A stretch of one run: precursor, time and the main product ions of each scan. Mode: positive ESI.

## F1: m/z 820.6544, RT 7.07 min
(184.0735, 217) | (762.6016, 999)

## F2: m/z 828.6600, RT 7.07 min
(184.0730, 163) | (770.6072, 999) | (828.6516, 321)

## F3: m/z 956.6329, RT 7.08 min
(184.0737, 105) | (762.6028, 999) | (956.6321, 291)

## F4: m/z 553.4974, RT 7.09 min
(252.2692, 86) | (253.2722, 89) | (264.2695, 783) | (265.2728, 813) | (282.2794, 125) | (283.2836, 140) | (505.5190, 72) | (517.5188, 246) | (535.5287, 999)

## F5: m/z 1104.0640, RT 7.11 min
(146.9826, 32) | (184.0729, 358) | (264.2688, 113) | (516.5142, 113) | (534.5261, 999) | (552.5354, 514) | (580.5409, 110) | (601.5211, 38) | (602.5127, 57) | (726.5094, 113) | (785.5975, 128) | (1104.0692, 363)

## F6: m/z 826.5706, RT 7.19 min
(125.0008, 8) | (162.9555, 21) | (184.0735, 140) | (507.3665, 7) | (577.5126, 10) | (605.5483, 9) | (628.5341, 7) | (643.5057, 16) | (664.6273, 7) | (723.4603, 8) | (752.5239, 8) | (766.5056, 215) | (767.4967, 211) | (768.5945, 17) | (790.4996, 10) | (808.6391, 8) | (811.6068, 12) | (811.6630, 13) | (823.9347, 10) | (826.5745, 999)

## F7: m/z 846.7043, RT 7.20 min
(184.0738, 140) | (788.6183, 999)

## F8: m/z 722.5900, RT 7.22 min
(579.5361, 110) | (580.5388, 147) | (581.5426, 999)

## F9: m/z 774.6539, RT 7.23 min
(164.0085, 38) | (184.0741, 999) | (185.0771, 198) | (186.0783, 33) | (463.2227, 32) | (605.5500, 48) | (633.5233, 123) | (651.5371, 35) | (731.5013, 409)

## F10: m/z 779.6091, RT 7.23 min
(191.0704, 56) | (361.2746, 73) | (362.2796, 76) | (387.2910, 843) | (388.2947, 999) | (390.3073, 38) | (392.2938, 429) | (393.2975, 356) | (418.3106, 50) | (419.3104, 55) | (510.2980, 36) | (511.3028, 68) | (580.5392, 93) | (638.5604, 464) | (641.4806, 48) | (721.5587, 61) | (761.5724, 79) | (762.6218, 50)

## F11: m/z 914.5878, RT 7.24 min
(195.0368, 185) | (573.4849, 28) | (575.5077, 27) | (579.5372, 670) | (587.4719, 28) | (599.5148, 22) | (601.5172, 23) | (617.4367, 25) | (641.4462, 30) | (643.4617, 20) | (720.5553, 508) | (854.5752, 25) | (861.6948, 22) | (879.6732, 121) | (896.6656, 31) | (896.7042, 57) | (897.6905, 122) | (914.5858, 999)

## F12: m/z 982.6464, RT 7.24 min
(184.0734, 84) | (788.6185, 999) | (982.6562, 401)

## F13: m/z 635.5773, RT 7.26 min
(261.2228, 40) | (262.2253, 36) | (335.2594, 157) | (336.2630, 174) | (337.2757, 280) | (338.2787, 320) | (339.2909, 179) | (340.2944, 205) | (600.5087, 999) | (618.5192, 651)

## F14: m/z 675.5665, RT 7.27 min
(59.0639, 393) | (184.0733, 28) | (557.1665, 42) | (558.1667, 24) | (615.1850, 133) | (616.1763, 562) | (617.1816, 231) | (675.5632, 999)

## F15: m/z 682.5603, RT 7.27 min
(81.0721, 18) | (187.1030, 21) | (239.2445, 16) | (293.2522, 14) | (297.2807, 45) | (311.2424, 29) | (313.2707, 22) | (337.0873, 11) | (339.2846, 11) | (383.2770, 77) | (397.3025, 12) | (408.3183, 12) | (409.2954, 138) | (409.3139, 20) | (411.3076, 161) | (412.3044, 29) | (423.3115, 84) | (425.3273, 59) | (437.3273, 112) | (467.3723, 13) | (509.4521, 14) | (535.4718, 230) | (549.4892, 364) | (551.5094, 66) | (575.5107, 51) | (622.3995, 20) | (622.4770, 20) | (647.4504, 21) | (647.5640, 23) | (664.4739, 37) | (664.6212, 16) | (665.4634, 37) | (665.5034, 37) | (680.3821, 21) | (682.5606, 999)

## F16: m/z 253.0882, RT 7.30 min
(59.0646, 491) | (114.9534, 34) | (116.9692, 847) | (134.9795, 68) | (152.9897, 33) | (195.0372, 999) | (253.0904, 112)

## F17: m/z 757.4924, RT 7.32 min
(184.0739, 116) | (217.0191, 535) | (236.2378, 48) | (264.2720, 40) | (265.2519, 43) | (267.2689, 31) | (308.2953, 51) | (363.2883, 40) | (364.2931, 100) | (365.2952, 71) | (366.2955, 61) | (392.2973, 36) | (393.2968, 32) | (394.3030, 46) | (498.3929, 42) | (559.5650, 43) | (563.4678, 430) | (575.5006, 40) | (577.5769, 186) | (595.5929, 46) | (601.5158, 54) | (605.5470, 999) | (614.5609, 52) | (616.5649, 170) | (699.4794, 85) | (722.5970, 58) | (739.5858, 37) | (739.6328, 409) | (757.5013, 483)

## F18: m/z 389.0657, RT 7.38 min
(116.9686, 322) | (134.9785, 49) | (195.0365, 999) | (371.0562, 185) | (389.0661, 67)

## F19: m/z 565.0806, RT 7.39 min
(116.9681, 31) | (195.0363, 260) | (268.9492, 35) | (310.9972, 60) | (329.0091, 139) | (371.0551, 999) | (565.0833, 102)

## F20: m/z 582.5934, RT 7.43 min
(59.0641, 147) | (59.0832, 30) | (116.9692, 134) | (165.0925, 34) | (195.0362, 999) | (285.2431, 125) | (313.2798, 70) | (329.0078, 70) | (337.2726, 92) | (371.0558, 842) | (389.0638, 339) | (533.4974, 60) | (547.4714, 232) | (565.0863, 139) | (582.5947, 565)

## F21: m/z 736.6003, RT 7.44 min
(59.0631, 13) | (184.0727, 8) | (195.0381, 8) | (339.2921, 9) | (431.2892, 10) | (437.3267, 50) | (439.3064, 14) | (439.3422, 109) | (441.3467, 12) | (454.3514, 16) | (463.3068, 9) | (463.3392, 16) | (465.3586, 101) | (477.3203, 15) | (480.3678, 36) | (491.3731, 143) | (493.3916, 21) | (494.3928, 14) | (519.4019, 24) | (519.4398, 12) | (521.4586, 18) | (547.4733, 143) | (561.4850, 11) | (575.5040, 52) | (577.5255, 22) | (578.5185, 8) | (580.5302, 14) | (593.5500, 11) | (595.5572, 97) | (601.5269, 22) | (611.2623, 13) | (676.4426, 9) | (676.5264, 9) | (701.5743, 23) | (719.5772, 36) | (736.6077, 999)

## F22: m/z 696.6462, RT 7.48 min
(311.2953, 322) | (313.2735, 11) | (327.0770, 29) | (381.2970, 13) | (383.1440, 47) | (397.2979, 98) | (398.2964, 18) | (422.3025, 16) | (423.3106, 150) | (425.3256, 94) | (437.3257, 11) | (439.2046, 130) | (451.3466, 85) | (493.7139, 13) | (495.2641, 267) | (523.4694, 14) | (535.4742, 10) | (549.4893, 260) | (551.3300, 189) | (551.4973, 21) | (563.5201, 13) | (575.5035, 53) | (576.5062, 18) | (577.5120, 51) | (581.5444, 51) | (607.3911, 110) | (615.5120, 11) | (663.4588, 20) | (696.6509, 999)

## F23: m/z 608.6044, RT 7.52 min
(327.0788, 71) | (328.0826, 47) | (383.1408, 105) | (384.1454, 116) | (439.2051, 195) | (440.2079, 327) | (495.2660, 328) | (496.2715, 999) | (551.3316, 118) | (552.3322, 926) | (608.6097, 36)

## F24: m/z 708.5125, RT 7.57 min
(263.2366, 32) | (409.2953, 47) | (411.3123, 205) | (435.3126, 408) | (437.3276, 72) | (439.2056, 63) | (463.3453, 43) | (495.2667, 290) | (549.4880, 315) | (550.4885, 44) | (551.3285, 344) | (567.5526, 39) | (575.5042, 807) | (607.3928, 445) | (663.4548, 999) | (686.4310, 32) | (691.5456, 55) | (708.5081, 904)

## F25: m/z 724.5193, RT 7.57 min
(495.2661, 52) | (496.2711, 95) | (549.4879, 53) | (551.3314, 54) | (552.3328, 156) | (607.3936, 44) | (608.3961, 262) | (663.4543, 80) | (664.4595, 999) | (724.5217, 286)

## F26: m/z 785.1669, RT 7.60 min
(184.0737, 676) | (247.2439, 31) | (265.2542, 55) | (294.3175, 237) | (307.3004, 81) | (339.2906, 999) | (392.2935, 435) | (440.3434, 56) | (468.3488, 68) | (503.3587, 74) | (529.3607, 53) | (529.3787, 44) | (529.3978, 57) | (538.4958, 31) | (557.4218, 31) | (577.5373, 40) | (578.5256, 76) | (580.5369, 44) | (602.5226, 41) | (644.5996, 130) | (712.5695, 80) | (726.5073, 102) | (727.5792, 36) | (755.0676, 36) | (767.6655, 83) | (783.1107, 70) | (783.1462, 46)

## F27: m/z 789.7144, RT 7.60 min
(125.0006, 32) | (184.0744, 999) | (185.0772, 430) | (186.0787, 164) | (771.6657, 86) | (787.1706, 69)

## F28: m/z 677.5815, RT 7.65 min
(59.0643, 276) | (379.2834, 24) | (380.2855, 29) | (381.3031, 13) | (487.3813, 17) | (488.3855, 13) | (489.3944, 14) | (490.3990, 35) | (546.4470, 14) | (558.1608, 22) | (575.5114, 14) | (600.5018, 27) | (616.1807, 40) | (617.1791, 384) | (618.1862, 36) | (660.5313, 24) | (677.5817, 999)

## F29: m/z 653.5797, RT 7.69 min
(59.0644, 142) | (135.1230, 9) | (279.2234, 8) | (327.2277, 10) | (327.2926, 17) | (510.3649, 23) | (526.3596, 10) | (617.6292, 15) | (635.6482, 16) | (636.5214, 7) | (651.4857, 9) | (653.5809, 999)

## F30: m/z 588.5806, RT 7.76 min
(262.2532, 49) | (313.2742, 332) | (314.2780, 565) | (315.2808, 379) | (551.5062, 45) | (553.5108, 999) | (571.5211, 69)

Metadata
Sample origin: Homo sapiens
Study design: Lipidomics of subcutaneous white adipose tissue biopsies from patients carrying different hormone-sensitive lipase (HSL) variants. The design compares wild type, heterozygous and knockout HSL carriers.
Run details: method: QTOF positive mode; material: white subcutaneous adipose tissue
Data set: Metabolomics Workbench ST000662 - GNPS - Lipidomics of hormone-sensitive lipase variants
